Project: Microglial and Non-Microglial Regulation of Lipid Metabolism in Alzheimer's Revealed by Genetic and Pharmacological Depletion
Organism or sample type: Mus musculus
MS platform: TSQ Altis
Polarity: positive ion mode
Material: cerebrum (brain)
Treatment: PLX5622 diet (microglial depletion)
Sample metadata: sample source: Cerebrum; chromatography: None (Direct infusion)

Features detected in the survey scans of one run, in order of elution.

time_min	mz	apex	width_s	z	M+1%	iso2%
0.06	833.5	3.3e5	13	-	-	-
0.07	582.0	7.0e5	7	-	-	-
0.07	675.8	6.2e5	10	-	-	-
0.09	817.8	4.1e5	5	-	-	-
0.10	693.9	2.5e5	9	-	-	-
0.11	695.1	2.5e5	6	-	-	-
0.12	773.5	4.8e5	6	-	-	-
0.12	772.8	2.1e5	10	-	-	-
0.14	569.2	4.5e5	7	-	-	-
0.14	561.0	3.4e5	6	-	-	-
0.14	802.6	3.3e5	13	1	80	-
0.14	830.0	3.2e5	5	-	-	-
0.14	751.1	2.9e5	10	-	-	-
0.14	703.9	2.5e5	12	-	-	-
0.15	619.8	7.8e5	7	-	-	-
0.15	669.8	3.8e5	7	-	-	-
0.16	662.3	8.1e5	12	-	-	-
0.16	615.1	5.7e5	6	-	-	-
0.16	570.2	5.4e5	12	-	-	-
0.16	638.6	2.7e5	13	-	-	-
0.16	775.9	2.3e5	9	-	-	-
0.16	799.0	2.0e5	7	-	-	-
0.16	667.7	1.7e5	5	-	-	-
0.17	590.1	5.5e5	9	-	-	-
0.17	673.9	4.1e5	7	-	-	-
0.17	545.5	4.1e5	4	-	-	-
0.17	719.0	3.0e5	8	-	-	-
0.17	811.2	2.5e5	7	-	-	-
0.17	534.6	2.0e5	7	-	-	-
0.17	833.0	1.7e5	7	-	-	-
0.19	835.7	3.5e5	13	-	-	-
0.19	800.5	3.0e5	11	-	-	-
0.19	720.8	2.4e5	12	-	-	-
0.20	676.6	5.7e5	6	-	-	-
0.20	791.2	5.4e5	7	-	-	-
0.20	723.0	4.8e5	4	-	-	-
0.20	752.0	3.2e5	6	-	-	-
0.20	710.8	3.1e5	3	-	-	-
0.20	819.7	2.9e5	5	-	-	-
0.20	805.0	2.8e5	8	-	-	-
0.20	747.9	2.2e5	4	-	-	-
0.20	689.9	1.5e5	4	-	-	-
0.21	570.5	4.7e5	4	-	-	-
0.21	715.6	4.2e5	6	-	-	-
0.21	678.4	3.0e5	6	-	-	-
0.21	726.2	2.9e5	3	-	-	-
0.21	713.7	2.5e5	7	-	-	-
0.21	730.9	2.0e5	4	-	-	-
0.22	700.0	2.2e5	5	-	-	-
0.25	634.9	4.7e5	6	-	-	-
0.25	698.6	3.4e5	7	-	-	-
0.25	661.0	3.2e5	7	-	-	-
0.25	694.9	2.9e5	4	-	-	-
0.25	724.9	1.8e5	2	-	-	-
0.26	849.5	4.8e5	3	-	-	-
0.27	485.3	3.5e6	3	1	38	16
0.27	494.3	1.3e6	3	-	-	-
0.27	484.3	6.2e5	3	-	-	-
0.27	492.3	5.1e5	3	-	-	-
0.27	565.2	4.6e5	3	-	-	-
0.27	490.2	4.3e5	3	-	-	-
0.27	540.2	3.0e5	3	-	-	-
0.28	600.4	7.4e6	3	1	49	12
0.28	607.4	2.1e6	3	-	-	-
0.28	599.4	9.6e5	3	-	-	-
0.28	593.3	5.2e5	3	-	-	-
0.28	598.2	3.8e5	3	-	-	-
